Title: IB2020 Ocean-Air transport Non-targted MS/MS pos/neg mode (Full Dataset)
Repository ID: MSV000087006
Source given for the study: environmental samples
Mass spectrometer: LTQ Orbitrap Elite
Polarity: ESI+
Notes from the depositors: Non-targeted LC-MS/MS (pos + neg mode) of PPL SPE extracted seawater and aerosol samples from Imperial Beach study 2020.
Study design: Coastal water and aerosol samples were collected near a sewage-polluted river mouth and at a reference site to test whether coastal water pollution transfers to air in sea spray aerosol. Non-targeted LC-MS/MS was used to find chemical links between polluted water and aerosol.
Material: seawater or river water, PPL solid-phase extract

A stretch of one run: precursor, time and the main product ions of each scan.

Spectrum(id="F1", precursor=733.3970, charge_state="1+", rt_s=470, mz=[545.2911,733.3942], int=[1,100])

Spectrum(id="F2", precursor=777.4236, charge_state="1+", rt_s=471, mz=[775.4806,777.4183], int=[2,100])

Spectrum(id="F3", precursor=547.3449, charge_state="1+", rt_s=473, mz=[89.0590,133.0852,205.0980,547.3436], int=[1,1,11,100])

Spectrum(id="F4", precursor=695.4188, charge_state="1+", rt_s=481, mz=[365.1018,533.2694,534.2727,695.4155], int=[1,3,1,100])

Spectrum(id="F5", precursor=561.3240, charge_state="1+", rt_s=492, mz=[561.3217], int=[100])

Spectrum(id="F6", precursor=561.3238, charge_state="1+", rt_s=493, mz=[561.3223], int=[100])

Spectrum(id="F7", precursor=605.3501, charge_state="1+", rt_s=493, mz=[605.3480], int=[100])

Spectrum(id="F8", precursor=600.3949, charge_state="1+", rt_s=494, mz=[57.0203,94.0888,118.9778,124.9663,140.9683,148.9372,185.0710,212.8530,365.7260], int=[74,89,100,100,93,95,91,89,89])

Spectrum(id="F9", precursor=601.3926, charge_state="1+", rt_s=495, mz=[601.3893], int=[100])

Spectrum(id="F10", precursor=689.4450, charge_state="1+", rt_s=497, mz=[689.4420,689.5424,689.5896], int=[100,3,4])

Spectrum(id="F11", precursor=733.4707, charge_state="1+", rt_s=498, mz=[733.4686], int=[100])

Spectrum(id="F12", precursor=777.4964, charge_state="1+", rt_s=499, mz=[777.4935,777.6138], int=[100,3])

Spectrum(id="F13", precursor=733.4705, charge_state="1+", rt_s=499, mz=[171.1369,733.4673], int=[2,100])

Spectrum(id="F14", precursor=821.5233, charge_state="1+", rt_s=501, mz=[507.2726,821.5198], int=[1,100])

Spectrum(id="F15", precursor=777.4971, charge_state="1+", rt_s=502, mz=[777.4941], int=[100])

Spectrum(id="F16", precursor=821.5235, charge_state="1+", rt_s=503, mz=[821.5201,821.7126], int=[100,3])

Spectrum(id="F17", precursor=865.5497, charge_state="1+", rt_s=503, mz=[865.5458], int=[100])

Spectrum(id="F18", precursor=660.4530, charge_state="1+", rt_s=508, mz=[66.9207,66.9627,78.0785,92.1144,104.1069,175.9452,177.2071,202.9119,227.1640,240.9901,254.1311,254.9413,540.9816,578.3784], int=[45,44,37,41,62,38,42,42,100,53,41,41,46,60])

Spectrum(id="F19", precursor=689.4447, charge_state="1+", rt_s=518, mz=[104.1064,503.2814,516.2676,530.2859,563.2937,689.4418], int=[2,2,1,1,1,100])

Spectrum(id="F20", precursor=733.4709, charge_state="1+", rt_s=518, mz=[184.0735,547.3044,560.2960,602.3046,607.3215,619.3550,733.4678], int=[1,2,1,1,1,1,100])

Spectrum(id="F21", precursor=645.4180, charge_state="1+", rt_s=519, mz=[104.1066,475.2428,645.4160], int=[1,1,100])

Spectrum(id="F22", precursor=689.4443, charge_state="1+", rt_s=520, mz=[104.1065,184.0732,562.3709,689.4420], int=[1,1,1,100])

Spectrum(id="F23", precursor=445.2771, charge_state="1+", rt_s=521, mz=[80.0730,92.0729,112.8542,114.9478,132.9422,133.0008,171.8626,196.8866,197.9179,209.8038,287.2537,397.1532,431.9977,445.2756], int=[5,4,4,4,5,5,4,4,4,5,5,5,8,100])

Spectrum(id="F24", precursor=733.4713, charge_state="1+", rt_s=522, mz=[731.4544,733.4684], int=[1,100])

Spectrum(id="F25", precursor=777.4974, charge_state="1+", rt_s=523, mz=[184.0733,775.4755,777.4932], int=[1,3,100])

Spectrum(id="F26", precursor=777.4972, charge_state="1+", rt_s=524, mz=[463.2503,777.4932], int=[1,100])

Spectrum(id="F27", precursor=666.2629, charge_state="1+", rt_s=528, mz=[86.0960,89.0592,104.1064,184.0726,235.1269,258.1093,279.1952,323.2582,520.3342], int=[4,2,34,100,2,2,4,4,3])

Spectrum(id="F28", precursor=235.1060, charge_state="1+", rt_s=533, mz=[111.0534,151.0388,152.0421,235.1059], int=[20,50,3,100])

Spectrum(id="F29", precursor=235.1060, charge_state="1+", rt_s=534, mz=[111.0531,151.0384,152.0416,235.1053], int=[18,46,1,100])

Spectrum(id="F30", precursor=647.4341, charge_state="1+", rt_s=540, mz=[72.0107,104.1061,487.3182,505.2949,647.4317], int=[1,1,2,1,100])

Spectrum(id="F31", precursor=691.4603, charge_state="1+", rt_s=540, mz=[690.4480,691.4572,691.6052], int=[6,100,3])

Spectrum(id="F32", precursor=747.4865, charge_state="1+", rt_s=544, mz=[713.4344,717.4594,747.4833], int=[1,1,100])

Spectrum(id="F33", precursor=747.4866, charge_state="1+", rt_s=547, mz=[419.2243,713.4419,747.4838], int=[1,1,100])

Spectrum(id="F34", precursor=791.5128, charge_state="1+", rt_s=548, mz=[104.1060,665.3837,757.4674,791.5099], int=[1,2,2,100])

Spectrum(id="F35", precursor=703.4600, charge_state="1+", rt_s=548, mz=[104.1067,184.0729,375.1959,669.4173,673.4442,703.4575], int=[1,1,1,2,1,100])

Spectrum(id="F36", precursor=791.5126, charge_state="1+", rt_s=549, mz=[463.2451,665.3858,757.4668,758.4785,761.4810,791.5092], int=[1,3,4,1,1,100])

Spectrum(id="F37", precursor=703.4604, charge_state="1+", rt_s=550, mz=[577.3308,669.4156,670.4174,703.4583], int=[1,4,1,100])

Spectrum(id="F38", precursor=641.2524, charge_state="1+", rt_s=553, mz=[104.1059,132.1007,305.1547,331.1694,367.1115,411.1371,455.1627,473.3390,494.9378,499.3566,513.3353,514.3386,561.3945,623.3427], int=[9,6,9,6,20,6,33,12,6,9,9,7,100,12])

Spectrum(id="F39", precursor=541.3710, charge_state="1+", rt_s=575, mz=[227.2006,284.9808,303.2303,329.0067,373.0334,541.3719], int=[1,2,1,2,1,100])

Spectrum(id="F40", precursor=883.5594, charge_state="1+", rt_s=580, mz=[883.5573], int=[100])

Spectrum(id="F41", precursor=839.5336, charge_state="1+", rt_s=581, mz=[839.5312,839.6682,839.7305], int=[100,3,3])

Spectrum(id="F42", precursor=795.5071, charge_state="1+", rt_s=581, mz=[795.5045], int=[100])

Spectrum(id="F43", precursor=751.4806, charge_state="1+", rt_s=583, mz=[751.4782,751.6466], int=[100,3])

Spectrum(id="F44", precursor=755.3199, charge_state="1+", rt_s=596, mz=[627.4040,673.4489,716.4671,717.4697,718.4733,719.4813], int=[100,13,7,28,15,7])

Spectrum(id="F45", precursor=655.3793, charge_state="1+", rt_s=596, mz=[323.0850,367.1118,411.1378,455.1637,456.1668,469.3462,487.3610,513.3743,514.3775,528.3576,549.3145,557.4006,575.4107,576.4142,577.4179,637.3664,638.3716,655.3765], int=[5,10,6,56,14,2,3,13,5,3,3,3,87,41,6,8,4,100])

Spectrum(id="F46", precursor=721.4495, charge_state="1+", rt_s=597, mz=[53.0240,53.0262,70.0389,71.9800,89.1234,124.9571,124.9985,137.9264,347.1412,518.8879,523.1826,603.2169,619.4365,651.2964,652.0921,704.2474], int=[23,30,25,25,27,27,68,27,25,32,37,23,100,25,24,29])

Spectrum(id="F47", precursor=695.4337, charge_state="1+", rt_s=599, mz=[694.4810,695.4308], int=[5,100])

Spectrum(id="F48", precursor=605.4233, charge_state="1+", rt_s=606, mz=[404.2318,605.4216], int=[1,100])

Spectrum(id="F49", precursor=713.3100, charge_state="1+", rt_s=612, mz=[70.9181,79.9612,89.0494,101.9402,127.1234,190.9317,218.2567,324.1369,330.8551,394.8011,430.3012,453.8187,484.1206,563.4861,585.3929,597.2460,634.8634,699.8719], int=[10,9,9,9,10,10,9,12,9,10,10,10,9,13,100,10,11,10])

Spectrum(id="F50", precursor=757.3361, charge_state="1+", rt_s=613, mz=[629.4214,630.4246,631.4273], int=[83,100,5])

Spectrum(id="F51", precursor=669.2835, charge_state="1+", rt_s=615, mz=[542.3723], int=[100])

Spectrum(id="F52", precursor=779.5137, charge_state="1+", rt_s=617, mz=[57.9209,71.9482,89.0591,104.0586,165.7986,184.0726,227.1998,277.2152,284.9007,297.0276,305.2456,306.2505,309.2117,361.8331,420.1507,629.3571,662.8173,745.4890], int=[38,41,49,38,39,100,71,40,37,60,74,39,41,39,39,40,40,85])

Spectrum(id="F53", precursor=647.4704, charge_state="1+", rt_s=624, mz=[71.9773,647.4680], int=[1,100])

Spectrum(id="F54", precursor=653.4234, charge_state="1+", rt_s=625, mz=[455.1632,575.4102,653.4212], int=[1,2,100])

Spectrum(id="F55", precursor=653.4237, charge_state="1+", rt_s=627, mz=[323.0875,367.1125,375.1963,411.1361,455.1633,513.3734,531.3824,575.4099,622.4236,637.3701,653.4210], int=[1,1,1,1,3,1,1,6,1,1,100])

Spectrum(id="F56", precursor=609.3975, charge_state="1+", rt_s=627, mz=[67.9273,323.0841,367.1099,411.1373,469.3474,513.3699,531.3840,593.3365,609.3945], int=[1,1,1,6,1,1,10,1,100])

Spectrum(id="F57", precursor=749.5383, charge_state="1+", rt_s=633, mz=[749.5359,749.6505,749.7042], int=[100,4,3])

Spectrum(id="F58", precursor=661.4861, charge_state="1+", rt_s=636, mz=[661.4839], int=[100])

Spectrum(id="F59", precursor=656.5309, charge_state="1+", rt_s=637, mz=[655.4365,656.4400], int=[17,100])

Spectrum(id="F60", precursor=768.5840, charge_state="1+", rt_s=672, mz=[69.0015,81.0906,83.9973,89.0529,118.0551,121.0718,122.8798,133.0861,149.9977,279.0886,337.3091,469.2079,535.8658,551.6944,639.4376,671.0094], int=[5,5,5,5,5,5,6,6,6,5,100,6,5,5,7,5])
